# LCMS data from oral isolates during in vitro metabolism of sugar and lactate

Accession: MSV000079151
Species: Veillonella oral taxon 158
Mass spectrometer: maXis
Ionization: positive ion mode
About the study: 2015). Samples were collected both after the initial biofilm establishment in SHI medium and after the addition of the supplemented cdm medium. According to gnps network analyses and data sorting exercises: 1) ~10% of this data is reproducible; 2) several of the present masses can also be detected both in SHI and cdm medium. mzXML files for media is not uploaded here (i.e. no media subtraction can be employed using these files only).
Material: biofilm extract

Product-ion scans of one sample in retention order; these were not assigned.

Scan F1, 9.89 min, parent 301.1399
Peak m/z              RelativeIntensity (%)
===========================================
109.100               8
141.067               7
142.088               15
157.929               9
167.143               9
169.096               7
175.149               11
189.088               9
193.099               10
200.157               10
207.132               7
208.969               11
217.084               8
228.145               9
233.101               8
236.064               10
239.178               8
241.198               10
243.985               7
257.229               9
258.133               10
258.251               10
258.277               8
260.203               8
260.289               8
262.119               9
268.173               7
272.213               9
279.056               7
282.186               7
283.204               9
285.220               13
286.226               8
293.859               9
299.250               7
301.140               100

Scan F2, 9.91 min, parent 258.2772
Peak m/z              RelativeIntensity (%)
===========================================
119.085               10
130.890               12
145.123               10
146.879               6
163.113               13
179.074               10
185.046               11
187.867               10
189.162               9
210.961               15
215.203               9
216.932               9
217.163               6
217.193               5
218.085               9
236.125               14
243.168               10
256.205               10
256.266               7
256.288               8
258.279               100

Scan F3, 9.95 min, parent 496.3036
Peak m/z              RelativeIntensity (%)
===========================================
100.074               12
104.107               12
113.134               11
121.960               14
148.083               8
194.943               13
206.005               9
211.092               9
211.963               12
244.058               8
291.856               13
297.304               12
301.143               9
307.259               12
327.235               14
337.199               10
346.416               13
355.286               100
356.283               19
387.964               11
393.957               10
401.165               9
402.169               10
419.179               11
419.950               11
421.898               13
425.971               11
431.112               10
442.329               9
443.204               10
453.228               9
456.543               12
466.066               9
471.880               13
481.295               9
496.308               17

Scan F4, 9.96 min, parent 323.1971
Peak m/z              RelativeIntensity (%)
===========================================
105.068               56
107.089               30
149.099               52
160.989               35
161.131               52
162.942               45
170.957               55
174.898               52
177.124               45
177.161               56
184.074               62
196.907               59
219.145               38
225.949               52
238.956               33
240.102               100
258.136               47
258.229               41
264.953               35
265.176               36
278.099               30
279.132               75
279.934               79
282.159               51
283.163               38
284.780               62
285.220               53
285.282               56
291.163               64
297.054               46
300.080               45
301.934               47
306.029               29
306.238               35
321.150               41
323.197               62

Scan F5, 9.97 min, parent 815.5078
Peak m/z              RelativeIntensity (%)
===========================================
104.105               16
135.000               13
184.072               29
301.139               9
325.222               8
342.210               9
424.830               12
427.809               14
443.808               8
447.817               9
485.040               9
491.544               10
495.599               13
611.867               8
631.347               10
635.043               9
635.851               11
644.017               8
657.608               7
662.117               8
664.234               8
676.363               10
686.801               12
708.887               12
730.042               12
731.263               10
740.457               10
746.236               8
750.471               16
778.745               13
788.109               9
813.533               9
813.670               10
813.787               12
813.946               9
815.510               100

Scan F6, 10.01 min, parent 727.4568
Peak m/z              RelativeIntensity (%)
===========================================
263.042               6
267.173               5
271.147               6
291.139               7
324.171               5
331.178               8
340.797               7
366.140               6
379.908               6
389.035               6
470.204               7
470.887               5
498.287               5
506.863               5
522.866               6
534.803               5
562.868               5
576.687               6
580.248               5
589.552               5
598.910               9
601.885               9
613.882               5
621.762               5
624.271               6
631.022               6
644.001               5
644.042               7
662.752               6
664.069               6
690.933               6
708.373               6
712.909               7
724.792               5
725.113               6
727.458               100

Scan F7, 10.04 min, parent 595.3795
Peak m/z              RelativeIntensity (%)
===========================================
107.966               12
152.069               8
232.087               11
249.918               8
262.938               13
280.081               8
291.180               8
293.170               9
312.912               8
313.197               7
325.207               7
327.233               45
327.743               12
328.227               10
341.209               8
344.326               12
348.939               12
376.258               7
389.066               8
389.396               10
422.323               12
467.998               14
488.923               8
493.815               10
497.910               7
510.764               10
513.980               8
514.883               9
524.292               11
536.977               12
542.826               10
579.357               8
584.172               8
585.018               7
593.192               7
595.380               100

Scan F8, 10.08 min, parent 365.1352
Peak m/z              RelativeIntensity (%)
===========================================
90.980                12
108.088               8
133.096               8
136.928               7
147.896               8
187.150               7
206.153               8
218.888               7
226.060               8
238.898               9
263.940               7
280.904               11
284.005               7
285.889               6
288.240               6
289.962               7
305.232               9
308.918               9
309.076               5
309.185               6
310.989               7
315.098               7
321.896               10
323.197               7
325.075               8
325.215               13
326.174               11
327.232               100
328.229               8
342.792               8
344.862               5
345.244               9
350.283               9
354.047               8
363.092               7
365.134               54

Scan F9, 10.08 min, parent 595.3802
Peak m/z              RelativeIntensity (%)
===========================================
107.083               6
134.997               6
193.080               7
229.141               7
238.031               6
243.121               6
263.122               5
278.209               5
283.100               7
293.214               5
303.139               7
311.252               5
325.222               5
327.232               26
328.238               5
331.164               6
348.921               6
350.044               6
361.244               6
430.881               7
436.193               5
437.183               6
452.948               5
455.850               5
462.910               5
465.890               5
466.243               5
486.014               5
503.450               5
504.938               5
509.290               6
510.269               5
520.998               7
526.290               6
551.266               6
595.380               100

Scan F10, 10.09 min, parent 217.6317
Peak m/z              RelativeIntensity (%)
===========================================
119.957               69
152.978               84
173.108               76
174.954               67
174.991               63
175.101               93
175.916               100
178.994               70
181.101               69
184.859               48
203.144               70

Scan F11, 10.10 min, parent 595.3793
Peak m/z              RelativeIntensity (%)
===========================================
126.060               6
127.924               4
140.970               4
142.057               4
152.155               5
155.069               6
185.076               4
199.096               4
215.083               4
289.952               5
306.140               5
321.236               3
323.201               3
325.217               4
327.228               4
328.229               4
328.933               4
331.179               5
347.169               4
349.073               4
376.973               3
451.949               3
463.908               3
465.289               5
479.241               5
490.922               3
509.266               7
512.727               3
537.853               3
550.985               3
552.860               3
555.005               3
590.524               4
592.179               3
593.579               5
595.384               100

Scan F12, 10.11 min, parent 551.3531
Peak m/z              RelativeIntensity (%)
===========================================
155.063               9
172.078               9
183.104               11
224.197               6
243.127               8
246.100               6
248.880               7
259.112               10
278.993               10
283.951               7
326.785               8
341.202               7
343.223               8
348.977               7
385.791               14
388.301               11
410.848               7
426.139               5
429.993               15
434.914               10
436.946               9
440.836               12
447.513               8
453.164               7
462.888               6
464.195               6
465.246               16
474.911               9
487.199               8
495.311               7
507.158               9
513.033               6
526.093               9
534.070               9
549.305               7
551.353               100

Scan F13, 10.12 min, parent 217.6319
Peak m/z              RelativeIntensity (%)
===========================================
100.990               60
101.948               100
133.931               48
143.002               76
146.995               43
147.118               87
149.948               61
156.004               76
159.008               63
177.066               44
177.098               95
179.964               39
193.000               71
204.889               60

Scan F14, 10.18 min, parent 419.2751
Peak m/z              RelativeIntensity (%)
===========================================
158.041               8
161.923               7
180.959               7
195.908               7
204.997               8
242.861               6
252.005               6
293.126               8
295.187               7
302.052               7
323.888               9
327.238               8
334.165               6
335.174               9
337.196               8
339.209               10
343.153               7
343.227               10
344.027               11
345.224               9
353.205               11
356.163               7
359.144               6
359.257               8
371.890               6
372.842               9
380.106               8
385.088               9
390.202               7
393.215               7
393.851               5
414.175               6
417.246               6
419.276               100

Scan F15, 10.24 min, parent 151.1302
Peak m/z              RelativeIntensity (%)
===========================================
119.075               2
120.080               10
134.096               40
135.104               100
136.107               12
137.112               2
151.130               17

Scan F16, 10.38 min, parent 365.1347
Peak m/z              RelativeIntensity (%)
===========================================
143.091               10
164.116               6
177.130               8
184.875               9
198.009               10
209.006               11
216.914               10
232.928               7
251.071               5
253.087               8
256.894               11
262.877               8
275.936               13
295.232               6
300.912               8
313.169               11
322.021               11
324.207               8
325.214               7
326.052               7
326.213               9
327.230               31
331.660               12
335.069               10
341.213               9
349.126               9
362.255               15
363.243               11
365.134               100

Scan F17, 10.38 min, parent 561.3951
Peak m/z              RelativeIntensity (%)
===========================================
140.899               14
188.919               13
204.812               6
222.146               13
224.955               13
238.950               13
244.022               8
257.159               9
262.136               8
277.221               9
292.816               8
318.066               10
318.876               12
328.233               17
370.330               10
391.749               13
404.924               11
412.201               8
421.252               8
449.837               7
451.903               9
456.748               7
469.398               11
470.844               5
474.201               7
475.320               7
477.818               10
488.122               8
495.121               8
496.034               8
515.173               9
516.221               8
559.121               6
559.794               8
561.396               100

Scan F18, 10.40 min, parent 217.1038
Peak m/z              RelativeIntensity (%)
===========================================
97.992                8
119.050               7
133.928               5
142.983               13
147.077               13
149.007               8
156.076               14
163.004               12
163.113               9
174.951               9
174.991               8
185.087               12
190.959               8
192.011               12
194.093               12
205.908               12
213.002               9
214.920               13
215.084               13
217.106               100

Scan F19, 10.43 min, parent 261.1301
Peak m/z              RelativeIntensity (%)
===========================================
86.058                10
95.086                9
143.997               9
150.053               8
156.950               8
157.916               13
159.116               9
167.020               10
177.167               10
203.141               20
218.012               5
221.156               9
222.180               10
241.205               10
242.911               8
243.811               7
247.933               10
259.280               8
261.130               100

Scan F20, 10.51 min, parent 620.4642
Peak m/z              RelativeIntensity (%)
===========================================
248.928               10
249.896               11
250.979               13
269.938               23
274.936               13
275.101               10
289.944               23
290.013               18
291.941               14
310.968               11
315.231               39
327.227               60
328.235               14
331.955               28
333.950               24
349.964               19
350.240               12
351.961               18
352.939               16
371.964               12
373.963               14
391.967               10
393.973               44
411.985               12
413.975               48
415.972               19
455.988               29
457.986               10
475.998               31
477.989               66
480.445               11
540.002               100
541.011               12
558.017               42
559.028               12
560.025               12

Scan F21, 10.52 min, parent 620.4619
Peak m/z              RelativeIntensity (%)
===========================================
125.991               12
208.966               19
229.927               12
265.945               18
267.943               14
269.937               13
270.925               12
271.225               14
285.946               13
289.945               35
290.925               12
291.939               15
315.231               20
327.230               32
328.236               14
329.957               19
331.953               13
333.946               11
351.958               15
352.940               11
353.949               17
354.936               15
393.971               72
395.961               12
396.950               13
411.978               18
413.975               37
414.976               11
415.969               28
455.986               41
457.984               20
475.996               26
477.992               65
540.006               100
558.013               45
602.024               16

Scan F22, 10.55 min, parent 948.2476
Peak m/z              RelativeIntensity (%)
===========================================
85.060                12
156.987               9
271.183               6
323.101               9
323.187               7
325.214               16
326.214               6
327.227               100
328.235               18
328.399               9
329.238               8
331.233               7
345.247               6
357.234               7
367.837               6
392.959               7
426.842               8
468.239               5
486.927               5
513.850               6
622.766               5
644.014               40
645.012               13
648.561               8
650.336               10
740.799               6
784.951               6
790.738               5
812.272               7
839.744               6
840.367               7
865.915               8
866.822               7
881.752               7
886.782               10
890.983               6

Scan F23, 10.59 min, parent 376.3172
Peak m/z              RelativeIntensity (%)
===========================================
137.008               7
162.945               8
178.888               8
182.091               5
190.009               11
192.955               7
216.914               8
243.174               9
251.131               12
255.839               6
259.991               11
266.930               6
282.310               5
289.173               9
289.898               15
289.962               13
290.169               6
292.149               8
294.904               6
310.238               11
313.208               7
313.951               9
315.201               7
315.233               5
316.223               8
331.198               10
336.206               7
343.197               12
346.244               13
350.928               6
356.963               13
371.184               5
374.751               15
376.317               100

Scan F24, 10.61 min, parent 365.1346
Peak m/z              RelativeIntensity (%)
===========================================
98.974                13
107.960               12
169.102               16
172.943               7
187.137               6
192.180               8
199.932               15
226.181               12
236.147               16
247.132               13
253.188               8
259.128               7
273.216               8
281.946               9
284.065               6
292.203               17
298.920               8
308.167               6
309.194               14
309.237               12
322.193               9
322.858               10
323.197               12
325.165               14
325.217               26
327.230               46
332.288               8
333.290               5
342.092               8
342.236               10
360.250               7
365.134               100

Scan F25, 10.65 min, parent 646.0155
Peak m/z              RelativeIntensity (%)
===========================================
240.963               8
253.220               10
272.226               7
294.897               10
305.204               7
325.215               7
325.280               7
326.289               9
327.225               13
328.230               8
329.233               9
338.097               9
340.225               8
342.208               14
343.225               10
344.216               8
353.060               10
356.216               7
362.277               9
376.320               10
377.325               8
454.874               8
487.810               8
505.451               7
509.905               8
519.849               8
552.907               8
553.909               8
589.287               8
608.687               7
614.193               8
623.208               9
636.740               11
642.619               7
644.008               100
644.482               11

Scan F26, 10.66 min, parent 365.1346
Peak m/z              RelativeIntensity (%)
===========================================
130.999               6
141.124               9
150.134               9
179.140               10
195.107               9
216.920               7
233.077               10
250.116               12
282.842               4
306.189               7
306.830               7
309.198               7
313.172               9
320.947               6
322.178               9
323.189               8
324.199               10
325.214               14
326.213               8
326.814               4
327.222               18
327.934               8
328.237               8
336.078               7
338.978               8
339.231               9
339.987               5
341.228               9
342.766               10
350.298               15
351.170               7
359.959               7
360.877               5
363.239               8
365.135               100

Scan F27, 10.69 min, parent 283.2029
Peak m/z              RelativeIntensity (%)
===========================================
135.007               44
155.078               38
167.143               35
175.116               53
184.086               36
192.936               56
198.098               44
217.944               44
224.152               39
239.175               24
240.158               31
241.195               36
243.233               41
246.141               21
247.007               33
265.261               44
267.219               27
281.201               26
283.202               100

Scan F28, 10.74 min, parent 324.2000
Peak m/z              RelativeIntensity (%)
===========================================
160.962               55
179.069               45
181.104               69
187.169               59
231.903               54
233.080               51
236.872               48
250.103               70
265.258               35
266.998               64
269.946               49
273.100               51
280.931               67
281.892               39
283.210               58
284.018               61
285.287               57
286.303               58
298.180               47
303.281               33
305.254               42
306.126               62
306.245               33
309.100               40
318.126               44
319.879               27
322.279               100

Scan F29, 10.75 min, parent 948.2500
Peak m/z              RelativeIntensity (%)
===========================================
226.941               6
325.217               12
326.217               10
327.229               100
328.235               26
329.244               10
331.236               6
342.950               5
345.239               7
347.243               5
369.262               6
434.865               8
466.196               5
518.829               5
524.848               4
618.749               5
636.825               4
637.780               5
644.010               26
644.345               5
645.007               9
774.968               7
780.802               7
785.743               6
791.802               4
797.822               5
799.757               6
824.701               6
851.242               8
859.811               8
865.733               5
886.059               5
887.635               6
901.804               6
905.171               6
907.448               6

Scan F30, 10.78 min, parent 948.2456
Peak m/z              RelativeIntensity (%)
===========================================
135.002               7
260.001               9
292.877               9
307.154               9
323.210               14
325.215               21
327.227               100
328.228               39
329.242               31
330.242               8
345.250               7
379.954               8
393.046               7
428.027               7
482.869               10
525.856               11
588.326               7
618.878               11
644.012               38
645.007               11
691.817               10
701.631               9
769.885               8
780.697               7
820.905               12
835.809               7
846.800               8
849.716               7
860.459               8
862.661               14
869.473               10
874.727               7
882.774               11
885.798               9
900.006               9
928.195               7

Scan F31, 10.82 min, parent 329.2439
Peak m/z              RelativeIntensity (%)
===========================================
121.105               7
123.113               7
135.115               8
141.069               7
153.072               8
158.109               7
186.057               5
199.142               5
205.112               6
215.942               7
219.057               4
228.106               5
237.102               10
239.930               7
244.918               9
250.872               4
256.923               9
262.055               6
262.926               4
265.897               6
271.163               6
271.206               5
278.936               8
286.312               22
286.890               6
287.305               9
287.352               3
289.935               5
296.917               4
307.210               4
324.143               10
327.228               82
327.303               4
329.245               100

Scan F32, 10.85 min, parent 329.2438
Peak m/z              RelativeIntensity (%)
===========================================
171.007               5
174.126               6
197.063               4
246.907               5
248.907               4
254.939               2
271.892               7
280.948               4
281.906               4
286.307               16
286.341               4
287.318               5
289.112               4
289.234               3
294.870               4
310.302               5
327.180               5
327.228               44
329.244               100

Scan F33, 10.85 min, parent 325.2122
Peak m/z              RelativeIntensity (%)
===========================================
192.094               93
234.885               67
240.899               48
249.254               58
264.960               32
268.304               54
280.941               49
282.207               65
283.194               53
284.210               66
284.233               31
285.275               66
286.313               82
289.254               44
298.933               56
306.252               44
323.193               100

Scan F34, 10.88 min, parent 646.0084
Peak m/z              RelativeIntensity (%)
===========================================
239.073               7
262.919               6
271.226               8
283.170               7
299.257               9
322.211               8
325.265               14
326.267               6
327.228               14
328.236               8
329.246               8
330.827               6
332.226               9
338.107               7
339.202               8
342.221               9
343.223               8
344.197               8
362.243               8
442.882               11
448.264               6
460.315               6
506.482               6
508.949               7
509.924               8
516.226               8
537.955               6
540.571               10
545.636               7
549.124               6
582.067               8
589.359               8
599.807               8
604.422               7
644.009               100
646.011               10

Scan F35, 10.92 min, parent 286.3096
Peak m/z              RelativeIntensity (%)
===========================================
91.056                4
93.065                4
97.998                3
103.052               4
109.100               4
133.100               4
135.124               4
137.135               5
142.995               4
144.094               3
145.124               3
147.128               5
154.128               4
156.950               4
156.970               5
157.101               5
160.097               4
162.894               4
171.121               3
187.147               4
203.147               4
214.920               4
215.040               5
227.187               6
231.170               3
235.025               3
243.208               4
261.138               3
268.294               4
269.225               9
269.302               5
270.011               7
272.965               4
284.125               3
284.330               7
286.310               100

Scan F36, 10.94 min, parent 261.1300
Peak m/z              RelativeIntensity (%)
===========================================
95.084                12
136.970               11
138.943               8
140.961               9
155.904               15
157.891               7
203.144               11
204.998               13
219.974               12
221.156               9
222.178               8
230.988               10
234.090               10
234.983               10
236.988               7
246.122               7
258.277               9
259.000               7
259.048               13
259.114               11
259.280               22
261.129               100

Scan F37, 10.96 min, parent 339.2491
Peak m/z              RelativeIntensity (%)
===========================================
135.020               9
173.926               13
183.984               13
188.987               7
189.039               11
207.966               12
212.946               12
233.223               10
236.238               6
237.261               10
247.125               9
254.250               5
255.251               12
270.047               7
275.959               11
279.156               8
283.154               9
287.970               7
297.164               12
301.070               10
301.216               10
302.980               13
307.123               12
314.212               9
325.175               12
337.100               13
337.269               10
339.250               100

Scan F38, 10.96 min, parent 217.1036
Peak m/z              RelativeIntensity (%)
===========================================
125.015               10
131.001               23
147.981               13
149.121               13
167.020               9
187.101               16
189.083               5
195.112               15
196.117               16
201.197               9
211.037               8
217.104               100

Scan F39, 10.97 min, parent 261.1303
Peak m/z              RelativeIntensity (%)
===========================================
112.007               10
146.995               11
155.085               7
187.071               5
205.103               7
218.115               10
221.888               9
230.142               7
248.112               11
251.058               6
259.090               9
259.279               13
261.130               100

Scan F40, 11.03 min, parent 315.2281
Peak m/z              RelativeIntensity (%)
===========================================
97.066                12
97.992                9
111.116               9
149.058               7
154.949               7
188.017               9
194.865               7
202.897               8
206.888               6
215.040               9
220.928               10
239.147               13
250.900               5
256.912               8
259.125               9
265.121               8
267.098               7
269.295               8
283.204               12
285.943               8
286.202               9
294.009               10
295.143               5
299.140               10
315.228               100
